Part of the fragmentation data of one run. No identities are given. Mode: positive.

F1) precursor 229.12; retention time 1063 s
82.59 (int. 64)
83.27 (int. 135)
85.43 (int. 52)
101.07 (int. 46)
110.91 (int. 84)
114.95 (int. 37)
125.12 (int. 24)
128.84 (int. 767)
137.22 (int. 35)
140.87 (int. 331)
145.30 (int. 49)
146.75 (int. 683)
162.82 (int. 36)
183.11 (int. 80)
186.13 (int. 72)
192.31 (int. 28)
192.96 (int. 363)
200.24 (int. 59)
210.26 (int. 219)
210.96 (int. 1000)
228.79 (int. 71)

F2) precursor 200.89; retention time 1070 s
80.82 (int. 23)
110.90 (int. 149)
127.45 (int. 36)
128.79 (int. 1000)
146.67 (int. 104)
159.02 (int. 30)
164.91 (int. 54)
172.23 (int. 34)
176.72 (int. 33)
177.42 (int. 24)
182.86 (int. 260)
200.72 (int. 29)

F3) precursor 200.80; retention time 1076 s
110.88 (int. 114)
127.42 (int. 35)
128.80 (int. 1000)
146.75 (int. 174)
158.77 (int. 79)
176.62 (int. 68)
182.92 (int. 497)
201.07 (int. 39)

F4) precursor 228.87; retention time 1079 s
82.73 (int. 60)
86.03 (int. 68)
101.00 (int. 64)
110.82 (int. 96)
125.25 (int. 47)
128.26 (int. 167)
128.90 (int. 359)
140.95 (int. 195)
145.72 (int. 72)
146.84 (int. 747)
152.99 (int. 20)
159.16 (int. 23)
174.21 (int. 51)
182.04 (int. 32)
187.57 (int. 22)
193.04 (int. 195)
200.84 (int. 50)
204.44 (int. 49)
210.05 (int. 291)
210.94 (int. 1000)
221.85 (int. 72)
228.72 (int. 147)

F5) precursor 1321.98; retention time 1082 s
442.68 (int. 100)
645.77 (int. 63)
746.17 (int. 78)
752.34 (int. 86)
766.10 (int. 98)
823.40 (int. 97)
865.64 (int. 54)
866.97 (int. 159)
868.21 (int. 43)
878.24 (int. 270)
966.12 (int. 133)
967.02 (int. 71)
978.19 (int. 630)
978.95 (int. 80)
989.90 (int. 650)
997.98 (int. 126)
1070.06 (int. 113)
1077.98 (int. 269)
1090.00 (int. 1000)
1091.16 (int. 106)
1149.31 (int. 55)
1170.18 (int. 60)
1189.21 (int. 87)
1189.95 (int. 904)
1190.83 (int. 284)
1258.64 (int. 238)
1279.68 (int. 57)
1304.35 (int. 78)

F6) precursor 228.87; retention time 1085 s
82.81 (int. 50)
99.94 (int. 39)
100.86 (int. 33)
110.96 (int. 55)
114.80 (int. 39)
124.67 (int. 33)
128.75 (int. 306)
137.09 (int. 23)
140.93 (int. 74)
144.96 (int. 21)
145.99 (int. 49)
146.80 (int. 565)
169.30 (int. 24)
181.54 (int. 25)
183.20 (int. 32)
187.08 (int. 76)
192.89 (int. 243)
195.50 (int. 21)
200.09 (int. 62)
209.47 (int. 21)
210.18 (int. 227)
210.96 (int. 1000)

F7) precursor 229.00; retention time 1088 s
70.87 (int. 20)
82.89 (int. 64)
100.94 (int. 29)
110.74 (int. 42)
115.07 (int. 26)
128.72 (int. 628)
140.83 (int. 124)
145.61 (int. 27)
146.76 (int. 690)
153.99 (int. 40)
158.19 (int. 26)
159.09 (int. 24)
165.07 (int. 25)
172.99 (int. 37)
183.69 (int. 37)
192.94 (int. 294)
203.98 (int. 25)
205.49 (int. 31)
209.86 (int. 80)
210.86 (int. 1000)
219.50 (int. 25)
228.85 (int. 50)

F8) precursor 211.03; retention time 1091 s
69.92 (int. 265)
85.91 (int. 122)
126.98 (int. 45)
138.18 (int. 44)
154.81 (int. 183)
165.93 (int. 108)
183.00 (int. 1000)
192.27 (int. 33)
193.01 (int. 35)
194.15 (int. 447)

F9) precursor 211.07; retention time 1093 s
69.95 (int. 216)
86.01 (int. 54)
93.97 (int. 21)
126.98 (int. 25)
138.05 (int. 60)
154.84 (int. 206)
157.07 (int. 20)
165.91 (int. 119)
183.01 (int. 1000)
192.82 (int. 32)
194.11 (int. 213)
194.99 (int. 21)

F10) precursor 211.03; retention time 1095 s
69.35 (int. 28)
70.01 (int. 431)
85.38 (int. 26)
85.98 (int. 104)
112.85 (int. 28)
119.33 (int. 23)
127.10 (int. 37)
138.14 (int. 128)
154.93 (int. 168)
166.10 (int. 51)
169.09 (int. 59)
174.99 (int. 74)
182.33 (int. 106)
183.01 (int. 1000)
191.95 (int. 22)
193.00 (int. 126)
194.08 (int. 320)

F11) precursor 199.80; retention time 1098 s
70.08 (int. 46)
74.03 (int. 197)
84.68 (int. 82)
96.70 (int. 57)
103.08 (int. 38)
120.99 (int. 48)
125.06 (int. 69)
134.96 (int. 32)
140.49 (int. 50)
144.05 (int. 54)
153.09 (int. 60)
157.09 (int. 174)
158.09 (int. 573)
158.84 (int. 404)
163.38 (int. 59)
166.84 (int. 181)
167.80 (int. 39)
172.01 (int. 93)
172.83 (int. 107)
175.99 (int. 672)
176.73 (int. 1000)
180.99 (int. 249)
181.82 (int. 546)
182.87 (int. 76)
184.24 (int. 114)
199.81 (int. 151)

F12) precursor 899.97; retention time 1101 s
402.41 (int. 242)
530.63 (int. 397)
531.42 (int. 250)
591.39 (int. 232)
634.61 (int. 462)
681.82 (int. 164)
695.23 (int. 108)
703.69 (int. 85)
716.55 (int. 219)
744.29 (int. 233)
755.97 (int. 547)
769.42 (int. 234)
798.48 (int. 981)
814.14 (int. 267)
814.87 (int. 88)
820.25 (int. 514)
838.03 (int. 134)
839.73 (int. 142)
840.78 (int. 726)
842.34 (int. 399)
849.19 (int. 375)
856.11 (int. 1000)
857.37 (int. 542)
863.19 (int. 298)
864.25 (int. 342)
880.63 (int. 495)
887.58 (int. 95)
891.78 (int. 166)

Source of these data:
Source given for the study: lichen-associated bacterial communities
Instrument: Ion trap LC/MS Thermo
Preparation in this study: Bacterial extracts analysed by LC-MS on a Thermo ion trap instrument in positive ionisation mode.
Study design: Extracts of bacteria associated with lichens were profiled by LC-MS in positive mode. The design has no explicit treatment groups; each run is a different isolate or community.
Method: positive mode, ion trap LC-MS
Dataset: lichen-associated bacterial communities extracts positive mode
Repository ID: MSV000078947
